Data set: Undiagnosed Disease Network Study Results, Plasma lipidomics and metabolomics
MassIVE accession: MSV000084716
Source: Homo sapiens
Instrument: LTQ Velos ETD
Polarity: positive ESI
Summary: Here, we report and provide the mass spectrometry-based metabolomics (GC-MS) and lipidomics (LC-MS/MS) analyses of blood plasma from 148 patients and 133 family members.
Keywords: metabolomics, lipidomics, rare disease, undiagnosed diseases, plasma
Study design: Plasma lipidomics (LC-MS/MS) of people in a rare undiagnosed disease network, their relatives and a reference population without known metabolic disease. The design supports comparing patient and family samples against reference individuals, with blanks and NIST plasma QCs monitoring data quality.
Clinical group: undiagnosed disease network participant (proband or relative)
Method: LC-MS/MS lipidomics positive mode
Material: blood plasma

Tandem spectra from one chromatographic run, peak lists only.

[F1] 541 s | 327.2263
123.0476 26
133.0492 36
137.0233 25
169.2161 14
177.0192 28
195.0795 15
197.2271 27
209.0984 13
239.1974 22
240.1321 14
249.1950 17
251.0773 43
267.2392 62
271.2398 21
285.2422 33
299.3135 16
309.2370 100
310.2328 20

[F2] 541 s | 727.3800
327.2073 100
328.1816 15
547.2625 41
553.4208 17
597.4899 21
624.0083 17
639.2549 18
642.3528 43
651.2299 17
664.2403 28
667.1244 66
668.1756 37
669.3116 83
691.3371 44
698.4432 18
708.5682 29
709.6426 54
710.4539 54

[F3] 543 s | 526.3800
104.1068 41
105.1100 13
184.0732 100
185.0768 37
186.0776 24
343.3108 2
508.3661 12
526.3766 34

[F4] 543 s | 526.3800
184.0455 26
185.0404 11
186.0463 6
506.3368 4
507.3631 42
508.3254 100

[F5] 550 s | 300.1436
77.0159 6
140.0767 5
152.1599 4
168.1642 15
198.9502 9
213.9575 4
223.1260 15
228.1190 9
240.8271 12
242.9168 9
246.0006 4
251.1629 6
255.1939 7
255.9189 6
272.2842 12
281.1147 11
282.1986 70
283.1292 100

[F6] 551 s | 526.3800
104.1068 43
105.1101 13
184.0732 100
185.0769 37
186.0775 26
343.3122 2
508.3660 14
526.3766 34

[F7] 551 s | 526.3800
183.9754 17
184.9768 8
185.9882 5
506.3011 4
507.3510 14
508.2923 100

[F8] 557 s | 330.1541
92.0879 42
122.9964 8
144.9260 10
185.9813 36
187.0175 11
207.0473 100
255.1282 4
268.1992 38
269.2129 6
270.1735 5
271.0767 4
272.1026 10
287.1756 5
298.2524 27
311.2267 5
312.2746 27
313.2227 25
315.2779 5

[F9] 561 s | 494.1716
295.1795 7
309.3617 7
335.1837 15
366.3985 8
373.1988 8
406.4738 7
417.2483 8
419.3016 7
426.2309 10
442.1129 7
445.1822 16
449.3526 9
458.2613 22
459.3690 14
475.4162 23
476.4117 100
477.3528 21
479.0290 8

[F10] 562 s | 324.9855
179.1054 15
193.1329 13
201.0627 8
221.0195 8
225.1245 11
251.1563 8
261.3213 8
265.3184 32
267.1103 17
269.2531 8
271.2625 9
279.2591 28
283.7209 19
289.1941 20
293.2659 12
297.3674 11
306.3307 22
307.2537 100

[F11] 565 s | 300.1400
114.0689 3
141.9848 3
167.1931 7
168.1322 7
169.0224 7
199.0885 9
210.1381 4
215.0251 8
229.1345 6
248.2195 4
257.2003 3
258.1731 14
263.9442 6
265.3250 26
268.2664 10
282.2762 70
283.2577 100
284.0946 17

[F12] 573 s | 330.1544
111.0490 6
145.1191 11
165.1667 6
186.1402 31
197.1573 11
207.0793 100
255.1018 5
256.2498 5
258.1647 9
268.2983 31
270.2709 5
271.1888 8
272.2958 9
288.2548 5
307.2512 4
311.1511 8
312.2367 26
313.2008 34

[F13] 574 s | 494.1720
281.0719 7
295.2791 4
306.3433 4
379.4232 5
403.2056 5
408.9352 4
434.2908 15
435.3483 8
436.4718 9
448.3274 7
452.2531 5
457.3940 7
458.3378 14
459.4298 7
475.3622 26
476.3687 100
477.3307 99
485.4453 10

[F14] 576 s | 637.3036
306.9003 4
315.0790 2
336.9334 21
363.0279 4
392.9829 68
413.0085 8
449.0874 8
469.0186 16
525.0926 26
581.1216 100
619.3278 3
628.8540 2

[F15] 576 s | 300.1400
95.0774 4
112.8619 2
114.0132 5
116.0314 3
152.0677 2
179.1915 3
200.0410 20
236.9724 9
239.9944 12
253.2627 21
254.1554 9
258.0858 8
265.1651 12
272.1165 6
282.1604 33
283.1343 100
289.0281 6

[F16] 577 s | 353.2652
97.1323 16
109.0972 25
111.0910 9
123.0058 24
137.1060 13
151.1915 24
165.1169 22
191.1785 14
193.1857 11
194.9805 12
219.1163 10
221.2023 10
230.2214 51
235.1556 12
293.2946 28
295.2259 14
317.2542 33
335.2773 100

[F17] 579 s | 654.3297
99.0260 3
181.0260 3
329.0963 8
330.0995 7
353.0006 2
369.1826 7
370.1857 9
409.0626 8
410.0647 8
447.1662 3
448.1713 4
486.0967 2
541.1554 13
542.1600 42
597.2188 12
598.2218 100
637.3050 33

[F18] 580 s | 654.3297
369.0882 16
370.0798 22
447.1271 4
448.0889 6
542.0909 3
597.3701 7
598.1682 36
637.2308 100

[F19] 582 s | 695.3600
379.0096 15
453.1202 22
457.1120 19
471.0912 19
506.4633 19
597.4418 23
610.0735 43
621.2460 30
622.4003 15
631.6238 16
635.3146 35
636.3693 17
637.4567 56
649.2363 19
659.2542 15
676.4963 22
677.3760 100
678.3261 33

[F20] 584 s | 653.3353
147.1168 4
181.0261 27
245.0931 2
267.1505 3
311.1406 2
329.0969 3
353.1880 3
367.2033 2
369.1825 100
391.1067 2
409.0634 3
447.1695 34
541.1573 12
597.2173 21
621.3099 6
653.3444 15

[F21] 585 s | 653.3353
369.0776 100
447.0456 29
597.1345 29
621.2342 3

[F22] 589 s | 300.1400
97.1170 22
110.1080 16
137.9944 19
155.1548 23
168.0972 21
168.8417 25
178.1066 14
197.2403 19
213.2287 19
235.1688 27
240.1735 67
250.1630 24
254.2460 52
258.1520 19
264.1961 14
272.0904 17
282.1716 68
283.2120 100

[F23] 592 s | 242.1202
93.0137 6
95.0160 8
109.0926 22
111.1194 6
125.1005 27
137.1348 6
152.8400 8
168.2001 6
169.0596 30
182.1480 100
183.0453 32
185.0491 15
199.1005 14
200.9810 10
206.1985 15
214.2112 12
224.0624 89
225.1037 52

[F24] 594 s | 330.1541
73.0864 3
124.1246 3
145.0928 7
165.0367 5
185.1742 3
186.1830 22
187.1401 4
201.0739 5
207.0631 100
230.9502 4
245.0963 3
255.2193 4
258.1781 6
270.1387 3
272.3066 7
295.2265 4
312.2895 14
313.2434 27

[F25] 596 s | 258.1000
110.9958 3
120.0885 6
128.9226 4
137.0792 5
170.1472 5
176.0919 4
190.0449 7
196.2261 6
198.0497 19
199.0644 12
200.0339 9
213.1390 9
214.0923 3
230.1846 4
231.0571 3
240.0956 64
241.0409 100
249.1965 3

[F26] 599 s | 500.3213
123.1664 5
355.2907 4
361.2947 4
373.3674 4
414.8786 39
415.8575 6
430.1581 5
436.1472 4
440.3009 10
442.1337 10
443.1623 6
444.1258 21
453.6660 6
465.1504 11
481.5381 5
482.2922 54
483.2931 100
491.5655 5

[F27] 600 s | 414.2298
270.2361 11
278.0238 10
301.2528 100
302.1555 26
313.3114 16
327.1346 26
329.0195 10
344.9001 10
354.1953 25
355.4116 11
356.3801 16
357.1787 44
371.2492 11
372.8043 18
379.1440 10
395.4435 70
397.2532 97
398.1969 12

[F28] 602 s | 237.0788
104.0845 56
109.0264 5
123.1480 3
139.1010 5
155.0397 36
160.0197 7
161.1470 5
162.9416 4
166.0925 6
171.1212 10
172.0601 12
177.1686 4
179.1512 5
191.2261 5
218.1253 6
219.1568 100
223.0589 17
227.9926 7

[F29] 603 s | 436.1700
163.0602 12
165.0574 8
181.0708 2
237.0794 76
238.0797 30
239.0758 100
387.1133 3

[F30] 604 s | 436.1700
237.0149 12
238.0204 5
239.0057 17
387.0049 100
417.2743 2
418.8533 21

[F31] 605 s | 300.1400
67.0907 6
95.0275 6
97.0227 7
99.9752 21
114.0828 12
168.1639 14
197.0716 13
200.1881 10
201.1788 14
212.0351 9
215.0262 9
229.2912 6
254.1010 31
255.1287 24
271.1478 11
282.2316 100
283.1659 62
285.1876 6

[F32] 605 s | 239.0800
113.1304 6
123.1651 22
133.0559 87
143.0344 8
150.1618 8
151.1392 9
164.1073 9
176.9393 9
181.0562 28
182.8688 14
193.0715 13
193.8418 10
195.0161 8
197.0035 17
203.2200 37
220.2135 8
221.1774 100
230.1078 8

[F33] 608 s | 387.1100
162.9639 100
163.9341 27
164.9838 67
181.1110 6
182.2013 3
183.0977 6
239.1256 3
281.0269 2
282.9607 7
327.1057 3
331.2006 3
369.2872 5

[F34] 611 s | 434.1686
236.9652 34
384.9836 100
415.3967 6
416.4051 10
417.0316 19

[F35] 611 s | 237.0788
104.0796 34
105.0907 10
121.1066 5
123.1224 5
137.1465 14
138.9458 8
163.1982 4
164.9782 2
167.1763 5
178.0610 10
179.0760 9
181.1876 6
191.1601 14
192.0384 4
195.1261 4
205.1700 5
214.0002 3
219.1950 100

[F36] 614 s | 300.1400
69.0811 8
114.1029 8
122.0796 13
164.9794 12
167.9209 9
184.0963 19
195.1500 11
214.1590 13
214.9856 9
221.0507 9
227.1537 12
239.1162 9
264.3067 10
265.2317 17
272.2161 8
279.2840 12
282.3005 29
283.2243 100

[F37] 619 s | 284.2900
123.0537 9
133.1204 8
152.0120 7
157.1116 8
160.9542 7
167.1631 6
178.0105 10
196.0016 6
199.9728 26
210.0887 8
224.1504 33
226.1085 7
227.9989 11
238.2243 6
242.0711 16
248.2962 13
266.2575 100
267.1951 21

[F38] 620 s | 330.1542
124.0209 7
137.1154 4
145.1227 7
186.0049 39
207.0140 100
255.2961 9
256.1070 6
258.2416 7
268.2295 29
269.2693 11
270.2094 8
272.0710 14
294.1107 8
295.0722 4
302.8726 4
311.2707 4
312.1543 23
313.1550 31

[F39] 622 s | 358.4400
229.9232 5
239.9194 2
267.9684 14
269.9661 30
300.8457 9
317.8582 3
318.8562 100
328.8519 47

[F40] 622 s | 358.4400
212.0273 18
225.1918 13
226.1048 14
227.0789 27
235.9817 12
265.3297 13
266.2648 12
270.2350 25
284.1011 37
297.2774 17
299.1281 44
314.1316 33
317.2031 17
323.1111 18
340.1624 40
341.1559 100
342.0695 24
343.3873 14

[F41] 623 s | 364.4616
123.1352 16
141.1723 13
185.1103 16
195.0771 17
203.0066 16
251.1811 13
252.2181 19
253.7248 12
277.3261 26
289.2255 24
290.2897 13
305.1527 20
307.2566 44
321.3148 19
323.2572 14
346.3338 100
347.2936 58
348.2910 11

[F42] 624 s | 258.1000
100.0832 5
104.1405 4
113.0894 6
114.1437 5
117.1321 4
153.1075 11
156.0145 5
186.1515 11
198.1107 10
208.7966 7
211.9834 5
216.1961 9
220.1539 10
230.1958 4
237.2120 5
240.1861 51
241.0957 100
241.9366 6

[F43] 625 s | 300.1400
106.0199 21
112.0237 24
115.0722 15
121.0824 20
128.1563 12
136.0222 30
137.1055 13
208.1007 8
248.2719 6
250.9864 16
253.9331 33
256.1730 28
259.1681 45
265.0372 35
270.1267 5
272.1076 8
282.2281 100
283.1485 78

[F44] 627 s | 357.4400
227.9252 1
267.9680 6
287.0065 1
298.8463 1
316.8580 14
317.8608 1
326.8536 7
357.4391 100

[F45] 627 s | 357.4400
137.0280 20
197.1478 21
209.0103 45
217.1541 13
225.0787 19
241.1475 14
265.2529 28
267.2008 19
268.9706 53
283.2480 69
287.0692 17
301.1940 17
315.3037 13
321.2440 20
325.2267 20
339.2861 100
340.3983 18
341.1587 29

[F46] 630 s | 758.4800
149.0446 4
184.0732 35
281.0499 10
299.0620 7
341.0171 6
355.0687 4
357.1470 4
359.0267 4
415.0343 5
429.0853 5
465.9188 3
520.5538 3
543.3989 4
575.4269 100
607.4037 3
675.5496 3
699.4197 66
699.9172 13

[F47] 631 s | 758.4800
280.9828 7
354.9512 2
429.0573 2
503.1620 8
575.3779 6
673.2737 4
698.2161 4
699.4867 100
700.7375 9
739.7981 3
740.5207 5
741.3945 4

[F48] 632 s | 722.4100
213.0552 3
532.2783 100
533.2723 17
636.9205 3
637.6988 3
654.6099 11
661.7861 3
663.4797 4
664.5192 6
679.6556 3
703.5072 3
704.4805 7
705.4995 15
722.4089 30

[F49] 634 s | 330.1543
145.1044 8
186.0582 12
258.0979 1
330.1555 100

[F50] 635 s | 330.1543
136.9670 5
145.1080 11
183.1154 5
186.1118 36
187.1902 8
207.1268 100
213.2267 4
237.1828 5
241.3033 5
254.9476 7
258.0821 12
268.3352 27
271.2139 5
272.2946 8
295.2915 5
311.2005 9
312.2026 13
313.2775 18

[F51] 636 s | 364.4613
155.0780 10
209.0688 9
220.1984 9
233.0121 11
248.1706 8
263.2854 22
277.2331 26
303.1888 9
304.2128 15
305.2214 21
306.2842 14
307.0468 20
321.1637 9
323.1465 30
329.2120 8
346.2094 87
347.2587 100
354.7700 16

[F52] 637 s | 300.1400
88.0957 9
143.0905 7
172.0387 4
184.1970 7
195.8889 4
203.1584 16
209.0489 9
222.2033 14
223.1953 5
240.2687 10
242.1913 8
244.0915 3
257.0651 5
259.1250 6
264.1175 5
265.2596 10
282.3050 77
283.3037 100

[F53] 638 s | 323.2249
109.0884 6
122.9956 7
165.1292 8
209.0844 16
211.0156 8
221.1974 7
235.1623 17
251.1099 8
262.1869 11
263.0536 29
265.1725 10
277.0491 11
279.2031 9
281.1517 8
287.2944 7
304.1930 8
305.1505 100
306.1307 8

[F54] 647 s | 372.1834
116.0085 29
129.1141 19
133.0422 17
186.0779 38
240.0372 17
258.2935 19
259.1915 23
260.0678 16
283.2979 19
297.2186 42
312.1497 55
313.2289 19
314.1949 61
353.3686 15
354.2749 99
355.1468 100
356.0349 88
363.8828 15

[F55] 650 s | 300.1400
89.0572 15
128.0872 5
144.0332 5
153.9392 7
168.0639 13
198.1804 4
205.1288 7
237.1266 5
241.1738 6
242.2114 8
245.0851 5
254.1689 10
258.1195 18
259.0136 18
268.9106 9
280.0106 15
282.1918 100
283.1148 68

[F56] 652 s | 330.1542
145.0684 11
186.1139 23
187.2252 4
197.0788 3
207.0974 100
255.2316 3
256.1936 4
258.2806 4
268.2392 26
269.2601 8
270.0842 8
271.0848 7
272.2303 6
284.2835 3
289.0495 3
295.2300 10
312.3443 33
313.2817 13

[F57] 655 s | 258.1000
88.9937 8
121.0042 4
135.0972 4
165.1796 5
176.1312 7
180.1547 4
189.9959 5
191.0857 6
197.0282 4
198.1250 12
199.0455 28
199.9197 5
202.0796 10
215.1635 13
216.1065 11
216.9060 8
239.8422 46
241.2043 100

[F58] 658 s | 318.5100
79.0668 10
90.0953 10
95.0813 100
105.1066 9
106.1206 10
110.1250 10
124.1320 8
127.0922 56
140.1406 6
156.0263 8
158.1748 8
159.1680 7
165.1551 7
222.2756 21
257.2524 12
295.0519 10
300.1024 14
301.7076 8

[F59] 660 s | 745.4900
126.0438 10
128.9498 8
133.0849 11
142.9481 11
144.8827 10
147.1216 10
184.0728 47
219.1743 100
233.8630 8
280.7257 10
357.1469 11
476.9030 11
491.3971 8
542.5424 9
543.5060 9
602.5731 10
625.4173 20

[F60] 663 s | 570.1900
357.1338 2
371.2298 13
372.2144 8
373.1623 30
477.3188 5
478.4219 4
505.1396 4
520.2820 8
521.0983 100
551.5667 3
552.5048 2
553.4323 7

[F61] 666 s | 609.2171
212.1648 11
355.0210 16
435.3268 16
439.3131 13
473.1579 19
497.2821 20
506.4647 11
513.5044 11
524.1270 28
535.0439 26
551.1226 38
553.3135 19
564.5959 13
572.3090 17
573.4585 26
590.5611 62
591.3954 100
592.3636 45

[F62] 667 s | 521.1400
280.9565 21
281.9610 8
282.9785 30
298.9512 7
300.0637 4
301.0556 9
417.0428 2
502.5431 3
503.4439 7
504.3773 8
505.0209 100

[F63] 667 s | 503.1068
147.0656 28
149.0448 100
167.0555 12
221.0844 26
225.0425 2
239.0949 7
281.0511 90
299.0616 68
326.9659 27
341.0174 21
344.9765 38
359.0288 17
399.0050 2
415.0369 55

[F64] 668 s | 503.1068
221.0161 13
281.0274 100
298.9977 22
340.9899 13
358.9295 2
415.0128 38
485.3520 5

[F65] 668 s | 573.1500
554.3500 1
573.1471 100

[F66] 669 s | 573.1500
295.1622 20
301.2442 10
374.1323 13
375.0921 12
376.0571 13
383.1631 9
457.2120 8
488.2261 6
488.9564 8
508.2708 5
513.4943 8
515.4106 10
523.9767 100
540.6811 6
554.3697 22
555.4532 43
556.4399 20
564.0111 48

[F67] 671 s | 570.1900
325.3399 3
338.3187 3
340.3509 3
357.1440 2
371.1746 14
372.1255 5
373.2119 33
476.4664 4
477.4613 18
478.5074 11
505.1378 7
521.0853 100
552.6006 4
553.4681 6

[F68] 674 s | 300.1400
99.0809 6
124.0986 10
126.0613 5
179.9439 8
204.1776 4
205.1287 18
210.2684 11
223.1055 9
227.0299 6
240.1354 6
241.0206 11
242.2665 53
243.0505 4
256.3134 8
257.8553 4
282.2651 59
283.2314 100
284.0323 19

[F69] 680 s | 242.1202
81.0883 6
95.0374 6
123.0982 6
136.1207 12
146.0817 7
182.1961 84
183.1028 30
186.1841 10
196.1373 9
198.1795 8
200.1184 15
200.9907 7
206.0522 15
208.1071 15
214.1446 6
223.1586 21
224.1935 100
225.1324 84

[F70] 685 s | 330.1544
145.1162 8
179.1375 4
183.0573 4
186.0548 43
187.0695 5
207.1252 100
244.9929 7
248.1193 3
254.2874 4
258.2816 4
268.2990 21
271.3294 5
272.2253 18
294.8273 4
302.7219 7
312.3092 37
313.2027 17
320.3804 3

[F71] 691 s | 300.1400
168.0233 23
180.2308 17
196.1464 4
199.1934 6
200.0981 9
212.1712 5
215.1088 7
231.0193 6
239.8811 4
254.2908 13
256.1300 5
258.1720 11
261.8464 4
264.0456 4
265.1143 9
269.2328 8
282.0967 59
283.2555 100

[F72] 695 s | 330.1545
123.0432 5
138.0900 6
145.0613 12
186.0157 30
188.1879 5
201.1346 6
207.0917 100
245.0894 7
255.1476 5
258.0901 15
268.2744 43
270.2342 6
271.1321 6
272.2158 12
285.2787 4
311.3044 14
312.3089 13
313.1745 20

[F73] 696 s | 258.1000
115.0526 3
127.8734 9
138.0200 4
159.0343 5
163.8436 5
167.1865 7
168.0551 13
170.0215 5
190.0159 7
198.1179 24
198.9739 14
200.0837 4
213.2557 4
216.0392 4
230.0931 7
239.1987 9
240.2646 47
241.1479 100

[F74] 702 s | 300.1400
106.1281 10
112.0306 6
134.8773 12
136.9743 6
138.1284 9
163.1706 25
189.2098 8
195.0953 18
210.0997 7
226.8842 39
239.9948 20
244.2613 15
255.1306 9
258.3258 7
272.2008 14
281.0244 8
282.2030 100
283.0881 87
